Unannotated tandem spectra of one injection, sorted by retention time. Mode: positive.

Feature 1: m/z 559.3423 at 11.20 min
#mz	height (%)
189.052	12
203.036	13
277.084	10
279.102	47
280.102	14
299.235	10
305.114	24
306.121	14
317.118	14
318.120	11
321.110	21
329.116	12
333.122	12
358.152	10
359.165	10
371.163	13
373.149	10
523.324	18
541.332	100
542.332	41
543.339	13
557.444	28

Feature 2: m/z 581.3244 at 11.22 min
#mz	height (%)
101.059	1
109.100	1
123.083	1
179.078	1
205.123	1
265.084	23
266.083	2
279.110	2
302.808	2
321.235	2
325.176	1
327.178	2
328.173	2
339.226	1
343.183	1
350.146	3
535.301	1
579.266	2
579.306	3
579.406	5
579.513	2
581.326	100

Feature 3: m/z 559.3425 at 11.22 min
#mz	height (%)
105.069	11
179.085	13
187.080	11
189.054	17
190.059	11
192.071	11
223.130	15
237.076	11
245.074	12
279.099	39
305.114	19
306.265	12
308.141	11
321.128	15
333.108	12
333.143	12
359.163	12
535.148	11
541.329	42
542.330	38
543.337	14
557.438	100

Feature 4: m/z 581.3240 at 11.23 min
#mz	height (%)
131.083	2
132.861	2
223.087	2
265.081	12
266.087	2
267.081	2
283.125	2
283.271	2
305.122	2
306.209	2
316.944	2
321.111	2
323.322	2
325.185	2
403.185	2
405.238	2
423.285	2
480.238	2
578.669	2
579.300	3
579.402	5
581.325	100

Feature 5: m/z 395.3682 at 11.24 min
#mz	height (%)
85.101	11
91.056	21
105.067	11
119.083	11
131.085	24
133.100	17
137.133	12
145.102	17
147.072	11
147.116	14
148.123	10
157.097	17
159.103	15
159.119	13
173.137	25
187.147	19
191.186	10
239.082	12
247.246	18
393.231	11
393.299	21
395.365	100

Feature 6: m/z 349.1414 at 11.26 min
#mz	height (%)
101.101	14
114.987	11
135.928	10
145.051	6
154.079	10
165.057	11
176.037	10
179.065	9
183.029	9
197.057	5
213.070	17
233.894	10
243.070	12
245.076	8
247.093	7
251.128	11
255.109	8
293.235	13
338.126	8
347.250	7
347.297	7
349.144	100

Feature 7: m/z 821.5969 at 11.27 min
#mz	height (%)
85.099	2
149.134	2
175.108	2
184.073	5
195.104	2
207.176	2
264.801	2
310.080	2
357.072	2
430.790	2
483.349	3
485.357	5
486.370	2
497.269	5
498.260	2
538.285	2
539.294	2
750.131	2
817.538	3
817.647	3
818.543	3
821.597	100

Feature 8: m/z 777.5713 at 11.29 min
#mz	height (%)
108.088	1
171.117	2
184.070	2
199.096	1
220.154	1
252.175	1
276.267	1
313.276	1
361.227	1
394.258	3
437.194	2
439.197	1
439.364	1
443.393	3
485.340	1
613.474	1
693.986	1
773.625	1
775.481	1
775.527	2
775.578	1
777.572	100

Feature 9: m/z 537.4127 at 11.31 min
#mz	height (%)
93.036	23
123.045	21
163.068	20
169.190	20
187.072	41
228.017	20
256.263	34
281.081	43
282.080	22
282.278	27
299.305	25
302.058	25
311.157	27
352.239	21
411.999	23
457.074	21
495.298	23
496.281	20
497.275	25
497.338	20
535.280	26
537.417	100

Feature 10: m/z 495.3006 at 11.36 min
#mz	height (%)
123.041	6
137.126	3
139.038	3
158.966	3
193.081	4
199.040	3
234.118	3
249.102	4
267.101	5
308.122	3
311.136	3
360.238	3
369.194	3
369.334	3
426.231	3
435.235	3
452.183	3
457.375	3
488.435	3
493.253	4
493.364	42
495.300	100

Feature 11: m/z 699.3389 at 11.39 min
#mz	height (%)
81.070	15
183.042	10
301.302	15
313.273	26
314.300	10
317.255	11
441.178	12
570.514	17
571.477	41
572.474	16
575.505	100
576.503	34
577.514	16
653.301	44
654.305	27
656.365	12
696.428	10
696.545	11
697.304	10
697.452	11
697.692	15
699.337	20

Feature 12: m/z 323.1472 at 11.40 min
#mz	height (%)
83.083	7
118.965	7
121.022	7
125.132	8
126.138	15
137.131	11
140.157	9
155.084	8
158.070	7
203.032	11
237.120	7
237.159	8
239.068	11
255.068	13
276.056	7
281.079	46
282.080	14
285.119	9
294.077	8
299.091	7
321.168	19
323.147	100

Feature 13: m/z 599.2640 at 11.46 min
#mz	height (%)
115.074	3
133.095	3
180.058	3
229.073	3
236.136	3
259.096	4
259.290	3
282.284	3
313.142	4
339.144	3
340.363	3
341.314	3
345.240	4
355.144	3
441.836	4
483.176	5
579.487	3
580.491	3
596.416	4
597.315	6
597.368	4
599.264	100

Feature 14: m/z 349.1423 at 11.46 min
#mz	height (%)
111.044	5
111.080	4
117.958	5
143.088	6
152.938	4
158.996	7
165.053	6
187.033	6
213.057	4
236.120	7
245.077	5
257.066	4
261.163	5
277.138	6
291.096	6
291.167	10
292.104	6
347.086	6
347.118	5
347.227	5
347.340	10
349.144	100

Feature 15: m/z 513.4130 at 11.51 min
#mz	height (%)
97.103	3
123.045	2
164.082	2
184.107	3
187.099	2
193.084	2
229.048	2
239.100	2
243.065	2
251.066	2
252.174	2
256.262	7
257.075	2
259.098	2
261.110	3
270.117	2
325.170	2
414.692	2
481.742	2
494.095	2
511.362	2
513.413	100

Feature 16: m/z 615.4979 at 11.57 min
#mz	height (%)
82.078	10
83.013	9
101.059	12
119.084	16
123.043	11
133.100	17
141.077	9
175.151	13
181.839	10
197.078	17
210.129	10
244.227	12
302.126	10
335.257	14
338.110	10
357.078	12
485.362	11
597.481	13
598.510	12
611.914	9
613.429	15
615.489	100

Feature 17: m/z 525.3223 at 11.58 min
#mz	height (%)
83.087	1
110.037	1
119.007	1
163.148	1
175.034	1
180.072	1
193.087	1
205.076	1
207.207	1
217.052	1
265.081	2
281.079	1
299.085	1
400.838	1
481.361	1
485.386	1
489.167	1
506.396	1
510.101	1
522.245	1
523.274	2
525.321	100

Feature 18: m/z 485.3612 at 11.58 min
#mz	height (%)
113.061	1
127.039	1
181.079	1
190.131	2
193.048	2
196.073	1
200.090	2
202.026	2
207.139	1
209.075	4
253.107	1
269.078	1
276.856	1
353.192	2
357.779	1
400.736	2
455.121	2
483.231	2
483.268	3
483.344	4
483.378	4
485.362	100

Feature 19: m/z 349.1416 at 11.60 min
#mz	height (%)
83.082	10
93.076	8
107.087	9
125.019	8
131.049	7
162.030	7
178.083	7
179.104	8
189.091	8
192.065	8
206.084	7
235.129	8
244.039	6
247.098	9
254.243	7
279.122	9
289.115	7
318.004	8
329.168	7
347.138	7
347.170	16
349.146	100

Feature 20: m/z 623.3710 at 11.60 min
#mz	height (%)
100.882	9
125.095	9
177.041	7
181.111	9
209.083	7
229.955	7
250.910	8
309.952	8
393.951	9
403.190	86
404.195	36
445.202	8
446.216	9
460.222	16
533.255	8
558.006	9
559.215	8
561.291	16
562.291	8
621.305	65
621.523	9
623.371	100

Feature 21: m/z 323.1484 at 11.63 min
#mz	height (%)
123.079	5
129.069	7
158.106	7
158.964	6
169.124	6
173.059	7
187.040	7
215.892	6
239.075	7
241.049	17
253.115	5
261.889	7
262.107	5
265.153	9
267.100	7
281.086	24
282.087	12
285.109	8
294.075	8
297.114	7
321.144	10
323.149	100

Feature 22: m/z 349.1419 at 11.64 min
#mz	height (%)
107.090	5
109.101	3
132.983	3
137.058	5
165.090	6
169.046	6
185.893	4
205.034	5
207.215	5
237.113	4
245.085	4
247.013	4
254.096	6
291.152	2
291.996	4
292.700	4
294.212	5
346.790	3
347.253	5
349.139	100

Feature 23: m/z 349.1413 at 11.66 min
#mz	height (%)
85.067	39
95.053	68
97.104	93
109.098	77
112.988	70
123.119	53
126.062	47
139.074	40
160.125	65
182.076	70
186.959	46
191.090	54
194.051	46
211.137	65
212.044	33
231.102	53
231.139	42
233.821	44
305.207	33
311.123	53
347.141	37
347.256	100

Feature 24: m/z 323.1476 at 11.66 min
#mz	height (%)
137.059	15
174.865	11
175.039	11
183.081	16
186.057	10
203.036	15
209.082	21
211.074	23
234.080	11
239.074	17
241.052	21
249.112	10
255.061	12
261.895	11
269.120	10
281.079	77
283.108	13
295.079	12
297.113	40
299.084	15
321.135	12
323.143	100

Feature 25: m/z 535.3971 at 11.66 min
#mz	height (%)
101.039	7
133.032	4
138.092	6
161.134	4
188.020	4
223.131	6
229.088	6
235.131	7
256.267	4
259.096	4
265.012	5
281.079	5
282.275	5
283.279	4
313.275	4
469.219	4
475.369	5
500.305	4
509.256	6
533.356	9
533.424	4
535.398	100

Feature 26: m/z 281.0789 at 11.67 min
#mz	height (%)
80.946	53
83.051	75
85.102	56
99.116	54
114.089	86
125.134	91
128.970	75
156.147	60
178.076	70
184.167	47
191.118	74
223.130	65
225.106	23
236.937	39
279.117	58
279.145	46
281.079	100

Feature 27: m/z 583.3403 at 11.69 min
#mz	height (%)
163.073	2
183.064	2
197.052	2
200.150	1
217.051	1
247.958	1
249.108	2
251.090	1
265.084	16
266.091	3
278.084	2
285.129	2
301.092	2
327.163	3
386.256	2
513.256	3
563.514	2
569.486	1
580.412	2
581.325	4
581.414	4
583.341	100

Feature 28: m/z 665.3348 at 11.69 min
#mz	height (%)
197.080	8
387.150	5
406.215	8
421.242	5
430.211	6
459.250	5
485.233	14
503.232	10
531.246	7
539.518	5
549.296	8
550.283	8
559.272	40
560.275	28
577.295	6
587.262	12
619.287	21
620.282	10
662.470	6
663.311	5
663.464	10
665.333	100

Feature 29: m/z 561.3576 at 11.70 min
#mz	height (%)
105.077	15
177.056	10
243.117	10
262.125	11
263.175	10
279.100	37
305.125	26
306.124	12
311.910	10
318.112	11
321.112	19
333.113	19
333.148	14
391.349	12
525.330	19
543.353	100
544.354	31
558.301	12
559.131	18
559.397	20
559.487	18
559.526	16

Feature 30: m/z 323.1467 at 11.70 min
#mz	height (%)
85.099	7
109.103	7
125.021	6
128.063	10
155.084	6
177.087	6
193.088	8
210.073	8
233.901	12
235.129	7
239.071	6
241.053	9
253.086	7
261.894	7
271.100	15
281.080	37
285.110	7
294.073	6
297.110	14
299.085	6
311.123	6
323.149	100

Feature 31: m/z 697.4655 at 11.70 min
#mz	height (%)
95.087	20
107.083	8
137.135	12
143.071	7
161.133	11
230.078	8
234.235	10
241.201	10
252.138	8
282.274	10
347.260	7
391.206	8
571.469	8
573.484	11
575.504	100
576.519	16
587.255	7
678.482	8
683.539	7
694.700	8
695.466	19
697.464	39

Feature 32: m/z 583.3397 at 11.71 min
#mz	height (%)
140.069	3
162.139	3
213.056	4
237.108	3
265.084	8
265.146	3
266.090	3
323.135	3
327.165	3
339.028	3
341.243	3
365.132	3
377.228	3
412.193	3
481.263	3
512.250	3
545.362	5
580.588	4
581.318	8
581.366	6
581.426	5
583.338	100

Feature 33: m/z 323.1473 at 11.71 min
#mz	height (%)
109.100	8
152.061	6
167.086	6
183.078	5
213.131	5
227.069	6
229.051	8
239.069	12
253.082	6
255.066	13
259.094	9
261.900	9
268.077	5
268.121	6
271.092	12
281.075	35
282.090	6
294.080	9
297.100	8
297.121	6
321.152	6
323.145	100

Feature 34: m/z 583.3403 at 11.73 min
#mz	height (%)
123.083	4
125.018	4
131.051	4
150.059	4
161.131	4
163.113	5
167.065	4
179.112	4
218.117	4
221.115	5
265.085	39
273.062	4
282.272	6
327.178	4
517.329	5
532.853	4
534.383	4
548.134	5
580.535	4
580.632	5
581.333	7
583.340	100

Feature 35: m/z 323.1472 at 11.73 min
#mz	height (%)
122.101	7
173.137	7
180.865	8
185.078	7
202.871	14
203.035	9
209.086	7
228.078	7
230.128	8
235.141	7
239.070	30
241.051	9
255.063	19
257.087	8
259.092	7
267.105	8
271.092	13
281.082	44
297.111	13
299.052	7
321.200	22
323.149	100

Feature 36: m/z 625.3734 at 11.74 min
#mz	height (%)
119.089	2
121.013	2
177.087	1
195.081	1
274.081	1
279.115	2
295.153	2
312.097	1
313.154	2
325.125	2
466.242	1
549.288	2
564.396	1
595.320	2
609.513	1
622.035	14
622.307	8
622.365	2
623.029	4
623.353	7
623.523	1
625.376	100

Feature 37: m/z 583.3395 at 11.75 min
#mz	height (%)
117.958	6
123.041	7
164.078	5
169.989	5
204.147	4
218.122	5
223.065	4
229.093	5
237.109	6
263.171	4
265.082	14
271.064	5
295.127	5
327.157	8
427.337	5
431.368	5
444.809	4
580.590	6
581.324	7
581.493	5
581.590	5
583.340	100

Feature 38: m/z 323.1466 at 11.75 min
#mz	height (%)
109.102	7
147.044	8
155.087	14
183.089	7
187.109	8
200.154	9
209.120	9
210.078	10
213.059	19
239.102	9
241.050	9
255.067	24
259.092	9
263.070	8
263.158	10
271.091	17
281.075	38
282.076	22
297.111	33
299.098	7
321.209	19
323.148	100

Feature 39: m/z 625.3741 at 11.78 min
#mz	height (%)
99.045	1
137.095	1
173.115	1
177.123	2
189.097	1
264.232	1
269.144	1
283.227	1
311.307	1
367.176	1
436.162	1
473.057	1
477.995	1
562.295	1
587.499	1
621.279	1
622.030	12
622.312	6
623.031	2
623.308	2
623.366	4
625.377	100

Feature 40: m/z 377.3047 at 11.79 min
#mz	height (%)
105.073	5
109.100	4
123.080	16
134.020	4
145.095	6
151.114	5
171.978	5
179.142	16
183.044	5
233.187	5
233.228	6
241.041	4
277.291	4
290.921	4
303.259	5
319.147	8
331.265	5
342.087	5
359.093	6
375.218	5
375.340	6
377.310	100

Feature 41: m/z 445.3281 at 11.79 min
#mz	height (%)
95.085	8
105.069	6
111.111	6
123.081	7
132.993	8
149.045	7
149.095	6
165.056	8
165.129	6
190.920	7
195.125	9
197.118	6
217.118	8
225.119	7
306.945	6
344.005	7
346.240	8
403.201	7
429.368	12
443.210	11
443.342	13
445.327	100

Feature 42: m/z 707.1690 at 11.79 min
#mz	height (%)
167.060	2
209.031	2
223.060	3
253.270	2
300.050	2
301.062	4
309.127	3
355.069	4
360.035	3
371.099	3
372.107	3
373.091	3
446.113	3
447.121	6
451.352	3
452.368	3
579.981	2
703.503	2
703.550	3
705.480	3
705.574	3
707.169	100

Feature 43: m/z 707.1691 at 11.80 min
#mz	height (%)
223.064	2
225.042	2
226.042	2
227.042	2
285.012	2
297.084	2
299.070	2
301.072	2
357.071	4
359.022	2
371.102	4
373.099	5
431.094	3
445.125	2
446.118	2
447.112	2
451.354	3
577.514	5
578.527	2
705.340	2
705.389	2
707.169	100

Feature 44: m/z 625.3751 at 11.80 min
#mz	height (%)
82.945	3
111.083	2
145.007	2
208.173	2
247.937	2
309.953	3
323.158	2
340.210	2
403.198	2
446.207	2
463.239	2
475.997	4
489.772	2
539.997	3
562.292	3
565.300	3
622.023	13
622.303	7
623.033	3
623.326	3
623.502	2
625.374	100

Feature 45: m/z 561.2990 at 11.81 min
#mz	height (%)
97.064	9
121.029	9
161.135	8
181.086	10
220.116	9
223.063	8
279.155	11
281.087	13
293.146	9
293.209	9
303.318	12
324.185	12
329.938	10
392.300	9
403.189	82
404.214	12
556.999	11
558.408	17
559.386	21
559.463	10
559.524	33
561.304	100

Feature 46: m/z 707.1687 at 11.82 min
#mz	height (%)
224.063	2
225.054	2
264.262	2
267.996	3
276.271	2
351.127	3
356.069	3
357.072	3
372.100	2
373.100	7
374.093	2
445.369	2
545.347	2
577.508	3
577.551	2
578.522	2
703.510	3
703.543	2
705.401	5
705.537	3
705.578	2
707.171	100

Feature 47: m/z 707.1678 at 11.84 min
#mz	height (%)
179.066	9
197.080	12
245.001	7
253.975	8
263.117	7
265.193	7
282.316	7
313.269	9
413.025	8
431.099	6
478.255	6
532.346	7
533.509	7
574.168	7
577.521	8
578.307	6
684.472	7
703.549	12
705.376	9
705.426	6
705.493	11
707.172	100

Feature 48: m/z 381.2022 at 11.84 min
#mz	height (%)
111.117	8
117.887	8
121.025	11
123.040	17
137.055	19
143.140	10
182.048	9
197.058	8
209.072	8
215.032	10
215.070	10
227.067	9
229.084	8
257.082	27
271.094	23
273.064	8
313.146	100
314.150	10
323.251	12
347.425	10
379.175	21
381.201	17

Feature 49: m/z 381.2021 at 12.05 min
#mz	height (%)
121.060	10
151.031	7
177.092	7
181.087	14
183.072	10
186.074	8
203.018	6
215.039	10
219.898	6
223.095	7
226.078	6
229.087	11
243.100	8
253.114	7
257.085	25
258.076	8
271.098	15
313.145	100
314.146	36
335.178	6
379.231	10
381.206	19

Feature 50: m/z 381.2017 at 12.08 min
#mz	height (%)
123.042	11
161.133	9
170.054	7
186.929	7
209.076	9
243.067	7
243.098	7
246.095	8
249.186	8
257.080	20
271.100	12
271.126	10
297.115	9
299.363	7
313.142	100
314.146	9
315.153	8
339.182	7
340.359	72
341.365	21
379.184	11
379.249	7

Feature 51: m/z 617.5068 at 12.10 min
#mz	height (%)
123.042	24
125.991	16
142.087	16
149.082	16
166.041	22
173.097	16
179.138	19
191.175	15
195.175	16
233.136	19
266.256	19
291.203	17
316.735	18
335.260	24
380.833	15
439.362	15
561.291	25
592.252	17
609.259	19
615.283	38
615.468	60
615.571	100

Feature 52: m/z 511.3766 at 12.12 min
#mz	height (%)
123.081	17
172.941	16
177.087	17
181.080	24
203.039	16
205.051	19
206.033	16
208.897	22
251.068	41
255.122	19
256.264	64
281.082	100
281.136	45
283.269	54
367.087	18
375.248	81
384.208	22
453.782	18
493.320	20
509.241	30
509.274	48
509.330	19

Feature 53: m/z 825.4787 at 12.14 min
#mz	height (%)
108.082	6
123.043	6
137.059	7
235.127	5
254.997	6
266.304	5
307.123	6
337.156	6
381.182	6
407.247	6
423.185	6
459.346	5
504.442	7
508.381	6
731.876	6
807.512	5
821.612	12
822.601	13
823.482	7
823.638	8
823.736	8
825.481	100

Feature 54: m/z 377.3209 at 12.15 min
#mz	height (%)
81.070	38
90.979	17
125.133	19
131.088	17
149.060	18
155.082	18
183.121	20
209.082	23
224.154	17
225.163	31
226.878	19
246.052	22
256.067	19
267.264	21
282.284	22
291.232	17
297.038	26
313.151	22
319.225	17
341.335	17
375.246	20
377.325	100

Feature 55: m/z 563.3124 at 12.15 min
#mz	height (%)
123.041	7
186.125	10
249.157	9
251.081	10
252.105	7
268.103	7
282.276	9
288.143	7
299.112	7
311.290	7
403.196	12
404.187	12
405.199	8
485.363	7
518.083	7
560.471	26
560.516	17
561.352	10
561.404	20
561.486	13
561.514	14
563.315	100

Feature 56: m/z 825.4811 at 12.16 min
#mz	height (%)
83.023	5
108.086	5
206.084	5
237.108	8
243.027	5
251.136	5
265.142	5
266.167	6
309.135	5
325.150	4
349.280	4
403.179	7
460.365	4
551.512	5
607.273	5
640.512	4
660.203	5
725.902	5
821.585	11
822.006	7
822.600	5
825.479	100

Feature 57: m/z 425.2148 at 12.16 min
#mz	height (%)
95.048	17
123.079	14
127.069	12
137.058	18
159.119	17
163.073	19
164.072	14
169.088	12
179.991	13
181.083	41
189.082	13
195.105	16
237.113	24
267.072	12
281.138	20
301.282	15
353.192	13
423.193	17
423.235	19
423.292	16
423.366	17
425.219	100

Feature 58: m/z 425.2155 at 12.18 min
#mz	height (%)
80.025	40
97.106	35
101.070	33
103.109	39
115.070	36
123.042	35
123.085	32
155.053	34
193.088	54
197.145	33
208.102	43
209.073	45
235.132	35
237.114	100
251.139	59
295.153	42
297.127	34
351.143	56
367.212	46
408.381	41
423.197	82
423.248	60

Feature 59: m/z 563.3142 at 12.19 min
#mz	height (%)
109.100	6
129.092	4
151.082	6
282.280	11
283.286	4
293.201	5
310.310	11
316.070	5
338.117	4
345.196	6
403.153	5
403.189	44
404.181	7
432.233	6
493.290	5
560.472	9
560.521	11
561.028	4
561.340	6
561.428	10
561.504	5
563.311	100

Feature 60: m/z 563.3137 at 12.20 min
#mz	height (%)
125.096	1
129.126	1
151.078	1
221.137	1
282.275	1
283.279	1
284.304	1
303.073	1
341.243	1
349.085	1
349.194	1
361.029	1
397.182	2
403.188	33
404.190	12
406.205	1
506.115	1
560.471	2
560.520	3
561.260	1
561.448	3
563.314	100

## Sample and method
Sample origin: Citrus sinensis
Acquired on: maXis 4G
Preparation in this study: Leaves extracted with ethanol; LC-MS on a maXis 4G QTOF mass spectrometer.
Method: maXis 4G LC-MS
Extract: ethanol
Material: leaf
Data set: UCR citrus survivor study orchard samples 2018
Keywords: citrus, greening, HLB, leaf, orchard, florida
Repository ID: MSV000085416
